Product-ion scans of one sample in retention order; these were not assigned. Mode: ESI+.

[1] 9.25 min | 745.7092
- MAIN PEAKS (over 25%): 745.7059
- OTHER PEAKS (up to 25%): 88.0771 / 88.1131 / 184.0730 / 545.4487 / 573.4835 / 601.5305 / 604.5358 / 646.5752 / 687.5732

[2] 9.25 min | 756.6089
- MAIN PEAKS (over 25%): 756.6047
- OTHER PEAKS (up to 25%): 100.1145 / 184.0738 / 337.2414 / 397.3029 / 696.5833

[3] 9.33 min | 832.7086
- MAIN PEAKS (over 25%): 521.4562 / 832.7162
- OTHER PEAKS (up to 25%): 88.1136 / 100.1132 / 549.4868 / 573.4869 / 575.5051 / 577.5222 / 815.6731

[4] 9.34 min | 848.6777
- MAIN PEAKS (over 25%): 848.6769
- OTHER PEAKS (up to 25%): 161.1335 / 339.2932 / 501.3987 / 527.4084 / 529.4196 / 549.3956 / 625.5167 / 761.5923 / 831.6511

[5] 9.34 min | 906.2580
- MAIN PEAKS (over 25%): 906.2573
- OTHER PEAKS (up to 25%): 221.0858 / 266.9999 / 281.0531 / 295.1013 / 341.0173 / 355.0706 / 415.0309 / 429.0895 / 503.1061

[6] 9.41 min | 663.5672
- MAIN PEAKS (over 25%): 295.2277 / 369.3517 / 663.5652
- OTHER PEAKS (up to 25%): 277.2158 / 495.2626 / 551.3227 / 607.3986

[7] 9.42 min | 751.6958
- MAIN PEAKS (over 25%): 549.4844 / 550.4905
- OTHER PEAKS (up to 25%): 452.3847 / 477.3924 / 478.3968 / 479.4118 / 480.4108 / 494.4291 / 506.4297 / 522.4579

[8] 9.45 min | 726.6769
- MAIN PEAKS (over 25%): 88.1134 / 453.3930 / 467.4080 / 481.4228 / 509.4548 / 523.4699
- OTHER PEAKS (up to 25%): 439.3795 / 441.4127 / 495.4435 / 537.4894

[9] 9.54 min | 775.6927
- MAIN PEAKS (over 25%): 501.3936 / 502.3972 / 551.5034 / 552.5067
- OTHER PEAKS (up to 25%): 161.1324

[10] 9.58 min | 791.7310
- MAIN PEAKS (over 25%): 491.4087 / 492.4120 / 493.4241 / 494.4272 / 518.4280 / 520.4429 / 546.4575 / 574.4889 / 576.5047 / 602.5202

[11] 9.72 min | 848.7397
- MAIN PEAKS (over 25%): 100.1135
- OTHER PEAKS (up to 25%): 83.0870 / 88.1135 / 537.4863 / 551.4999 / 570.4564 / 620.4728 / 761.5825 / 831.7020 / 845.9691

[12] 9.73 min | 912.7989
- MAIN PEAKS (over 25%): 601.5161
- OTHER PEAKS (up to 25%): 88.1133 / 599.4970 / 603.5319 / 613.4785 / 895.7335

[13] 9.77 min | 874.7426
- MAIN PEAKS (over 25%): 100.1137 / 563.5016
- OTHER PEAKS (up to 25%): 83.0876 / 575.5024 / 577.5160 / 594.4594 / 596.4744 / 620.4740 / 857.7244

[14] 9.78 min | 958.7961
- MAIN PEAKS (over 25%): 873.6888 / 958.8021
- OTHER PEAKS (up to 25%): 797.6690 / 876.7020 / 898.6976 / 900.7125 / 914.6768

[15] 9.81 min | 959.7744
- MAIN PEAKS (over 25%): 959.7727
- OTHER PEAKS (up to 25%): 59.0627 / 547.4659 / 797.6727 / 874.6922 / 899.6601 / 900.6599 / 901.6954

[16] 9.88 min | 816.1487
- MAIN PEAKS (over 25%): 184.0759 / 481.4327 / 575.4901 / 577.5149
- OTHER PEAKS (up to 25%): 509.4561 / 537.4863 / 543.4437 / 551.5060 / 573.4925 / 579.5137

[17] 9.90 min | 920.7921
- MAIN PEAKS (over 25%): 573.4861 / 599.5003 / 623.5005 / 625.5148 / 649.5162 / 903.7401
- OTHER PEAKS (up to 25%): 574.4902 / 575.4919 / 597.4847 / 601.5137

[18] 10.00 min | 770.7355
- MAIN PEAKS (over 25%): 495.4380 / 496.4420 / 497.4452 / 524.4728 / 525.4761 / 552.5038 / 553.5069
- OTHER PEAKS (up to 25%): 468.4114 / 523.4686 / 551.5014

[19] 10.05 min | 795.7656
- MAIN PEAKS (over 25%): 495.4398 / 496.4432 / 521.4554 / 522.4584 / 523.4709 / 524.4741 / 549.4868 / 550.4895 / 578.5212
- OTHER PEAKS (up to 25%): 552.5052

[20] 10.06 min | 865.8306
- MAIN PEAKS (over 25%): 88.1136 / 551.5064 / 552.5034 / 578.5186
- OTHER PEAKS (up to 25%): 88.0767 / 89.1159 / 100.1141 / 577.5200 / 606.5473 / 848.7400

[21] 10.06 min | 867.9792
- MAIN PEAKS (over 25%): 88.1137 / 549.4799 / 550.4885 / 552.5084
- OTHER PEAKS (up to 25%): 102.1296 / 551.4979 / 552.4924 / 554.5127 / 577.5063 / 580.5173

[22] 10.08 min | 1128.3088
- MAIN PEAKS (over 25%): 1128.3097
- OTHER PEAKS (up to 25%): 221.0832 / 281.0510 / 295.1010 / 341.0169 / 355.0698 / 415.0350 / 429.0862 / 503.1068 / 1111.2874

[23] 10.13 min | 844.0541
- MAIN PEAKS (over 25%): 509.4598 / 537.4724 / 571.4814 / 573.4545 / 573.4866
- OTHER PEAKS (up to 25%): 184.0660 / 539.4899 / 575.4977 / 825.8417

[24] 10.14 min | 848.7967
- MAIN PEAKS (over 25%): 548.4745 / 549.4814 / 550.4894 / 551.4929 / 574.4890 / 575.4932 / 576.5048 / 577.5071 / 603.5242 / 831.7318

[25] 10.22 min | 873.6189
- MAIN PEAKS (over 25%): 573.4850 / 574.4892 / 575.5006 / 576.5033 / 577.5155 / 578.5183 / 599.5004 / 600.5033 / 856.7419
- OTHER PEAKS (up to 25%): 602.5182

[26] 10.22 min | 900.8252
- MAIN PEAKS (over 25%): 576.5043 / 600.5040 / 601.5091 / 602.5192 / 603.5233 / 604.5360 / 605.5382 / 626.5196 / 627.5231 / 883.7610

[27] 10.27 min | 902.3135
- MAIN PEAKS (over 25%): 578.5189 / 579.5236 / 580.5266 / 597.8611 / 613.8857 / 902.3226
- OTHER PEAKS (up to 25%): 577.5195 / 601.5092 / 627.5261 / 884.7678

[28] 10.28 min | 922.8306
- MAIN PEAKS (over 25%): 577.5170 / 623.5005 / 649.5151
- OTHER PEAKS (up to 25%): 311.2372 / 601.5176 / 905.7532

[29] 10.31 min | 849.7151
- MAIN PEAKS (over 25%): 549.4838 / 550.4871 / 551.4990 / 552.5024 / 575.4987 / 576.5024 / 577.5143 / 578.5171 / 604.5353
- OTHER PEAKS (up to 25%): 832.7430

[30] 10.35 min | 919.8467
- MAIN PEAKS (over 25%): 613.8898 / 614.8934 / 919.8406
- OTHER PEAKS (up to 25%): 88.1134 / 615.8958

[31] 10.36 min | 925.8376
- MAIN PEAKS (over 25%): 577.5165 / 578.5214 / 603.5330 / 604.5364 / 624.5050 / 626.5200 / 908.7753
- OTHER PEAKS (up to 25%): 625.5168 / 628.5368 / 652.5370

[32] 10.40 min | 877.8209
- MAIN PEAKS (over 25%): 576.5040 / 577.5092 / 578.5156 / 579.5242 / 580.5268 / 602.5206 / 603.5239 / 604.5279 / 860.7675
- OTHER PEAKS (up to 25%): 575.4981

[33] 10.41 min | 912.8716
- MAIN PEAKS (over 25%): 591.5324 / 625.5162 / 894.8607 / 895.7711
- OTHER PEAKS (up to 25%): 287.2359 / 565.5145 / 589.5166 / 613.5178 / 614.6198 / 639.5317

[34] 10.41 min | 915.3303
- MAIN PEAKS (over 25%): 610.8705 / 611.8768 / 915.3299
- OTHER PEAKS (up to 25%): 609.8637 / 612.8831 / 613.8888

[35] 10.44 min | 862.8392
- MAIN PEAKS (over 25%): 563.5011 / 565.5173 / 575.5016 / 577.5167 / 589.5167 / 591.5320 / 603.5328
- OTHER PEAKS (up to 25%): 549.4878 / 561.4879 / 845.7588

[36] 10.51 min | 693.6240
- MAIN PEAKS (over 25%): 370.3529 / 371.3569 / 372.3596 / 693.6288
- OTHER PEAKS (up to 25%): 369.3484

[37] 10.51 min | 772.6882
- MAIN PEAKS (over 25%): 772.6893
- OTHER PEAKS (up to 25%): 55.0588 / 83.0844 / 100.1128 / 184.0741 / 343.1996 / 344.1995

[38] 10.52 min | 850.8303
- MAIN PEAKS (over 25%): 549.4851 / 551.4996 / 577.5150
- OTHER PEAKS (up to 25%): 239.2366 / 265.2522 / 579.0904 / 579.4576 / 579.5219 / 605.5481 / 833.7565

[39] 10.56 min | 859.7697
- MAIN PEAKS (over 25%): 577.5171 / 603.5322 / 859.7700
- OTHER PEAKS (up to 25%): 575.5012 / 579.5326 / 841.7657

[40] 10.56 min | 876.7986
- MAIN PEAKS (over 25%): 575.4991 / 577.5141 / 579.5276 / 603.5295 / 876.7950
- OTHER PEAKS (up to 25%): 265.2516 / 579.0912 / 605.5406 / 859.7706 / 873.9974

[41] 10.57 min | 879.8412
- MAIN PEAKS (over 25%): 577.5119 / 578.5193 / 579.5238 / 580.5273 / 604.5364 / 605.5394 / 606.5428
- OTHER PEAKS (up to 25%): 576.5054 / 581.5389 / 582.5415

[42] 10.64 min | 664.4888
- MAIN PEAKS (over 25%): 369.3522
- OTHER PEAKS (up to 25%): 243.2073 / 552.3467 / 608.3726 / 629.5368 / 647.4169

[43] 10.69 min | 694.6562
- MAIN PEAKS (over 25%): 369.3506 / 370.3545 / 371.3578
- OTHER PEAKS (up to 25%): 579.5323

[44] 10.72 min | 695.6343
- MAIN PEAKS (over 25%): 370.3539 / 371.3587 / 372.3586 / 580.5365 / 695.6365
- OTHER PEAKS (up to 25%): 369.3516

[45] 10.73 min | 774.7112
- MAIN PEAKS (over 25%): 100.1137 / 774.7110
- OTHER PEAKS (up to 25%): 83.0908 / 184.0723 / 345.2127 / 346.2037 / 346.2225 / 369.3497 / 369.3587 / 551.5039

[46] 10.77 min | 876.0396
- MAIN PEAKS (over 25%): 575.4988 / 576.5032 / 577.5172 / 578.5213 / 601.5111 / 602.5178
- OTHER PEAKS (up to 25%): 603.5303 / 604.5339 / 858.7619

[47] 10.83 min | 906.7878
- MAIN PEAKS (over 25%): 577.5159 / 604.5355 / 605.5417 / 606.5513 / 607.5576 / 633.5778
- OTHER PEAKS (up to 25%): 603.5319 / 608.5669 / 609.5698 / 632.5663

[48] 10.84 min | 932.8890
- MAIN PEAKS (over 25%): 603.5302 / 631.5585 / 632.5663 / 633.5767 / 635.5880
- OTHER PEAKS (up to 25%): 605.5393 / 630.5507 / 634.5824 / 659.5862 / 915.8243

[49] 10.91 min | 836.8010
- MAIN PEAKS (over 25%): 537.5208 / 563.5371 / 836.7955
- OTHER PEAKS (up to 25%): 551.4993 / 565.5508 / 577.5167 / 591.5679 / 819.7787

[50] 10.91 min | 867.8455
- MAIN PEAKS (over 25%): 579.5322 / 580.5352

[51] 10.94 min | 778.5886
- MAIN PEAKS (over 25%): 116.1444 / 743.6180 / 778.5880
- OTHER PEAKS (up to 25%): 193.0165 / 221.0466 / 461.2919 / 473.3280 / 725.6113 / 761.6274

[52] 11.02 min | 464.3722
- MAIN PEAKS (over 25%): 74.0987 / 464.3672
- OTHER PEAKS (up to 25%): 88.1126 / 102.1334 / 343.0140 / 377.2255 / 381.1902 / 429.0888 / 431.0917

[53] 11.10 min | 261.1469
- MAIN PEAKS (over 25%): 98.9776 / 139.9985 / 159.0316 / 160.0059 / 160.0340
- OTHER PEAKS (up to 25%): 99.9795 / 141.0025 / 142.0340 / 158.9999 / 200.0199

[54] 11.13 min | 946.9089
- MAIN PEAKS (over 25%): 575.5036 / 577.5168 / 603.5340 / 645.5804 / 647.5964 / 649.6116 / 673.6122
- OTHER PEAKS (up to 25%): 589.5167 / 605.5481 / 675.6270

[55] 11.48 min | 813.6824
- MAIN PEAKS (over 25%): 813.6767
- OTHER PEAKS (up to 25%): 184.0734

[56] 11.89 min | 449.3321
- MAIN PEAKS (over 25%): 59.0632
- OTHER PEAKS (up to 25%): 88.1124 / 350.3357 / 362.2110 / 366.2028

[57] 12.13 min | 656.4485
- MAIN PEAKS (over 25%): 309.0450 / 591.3716 / 621.4236 / 656.4582
- OTHER PEAKS (up to 25%): 281.0150 / 337.0766 / 439.3781 / 549.2914 / 579.3387 / 639.4265

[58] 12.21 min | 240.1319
- MAIN PEAKS (over 25%): 127.0867 / 240.1352
- OTHER PEAKS (up to 25%): 84.0823 / 85.0410 / 149.0237 / 180.9783 / 195.1206 / 198.0877 / 198.1217 / 223.1143

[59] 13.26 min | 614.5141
- MAIN PEAKS (over 25%): 614.5156
- OTHER PEAKS (up to 25%): 100.1130 / 266.9980 / 281.0150 / 295.0311 / 563.3442 / 579.3740 / 579.5340 / 597.3818 / 597.4572

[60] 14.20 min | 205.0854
- MAIN PEAKS (over 25%): 127.9552 / 128.9571 / 163.9693 / 169.9682 / 170.9675 / 186.9933 / 187.9950
- OTHER PEAKS (up to 25%): 119.9791 / 122.9422 / 149.0222

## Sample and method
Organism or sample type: Homo sapiens
Sample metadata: clinical group: scleroderma, low risk of PAH; method: reversed-phase LC-MS, positive mode, QTOF; material: plasma; treatment: rest
Data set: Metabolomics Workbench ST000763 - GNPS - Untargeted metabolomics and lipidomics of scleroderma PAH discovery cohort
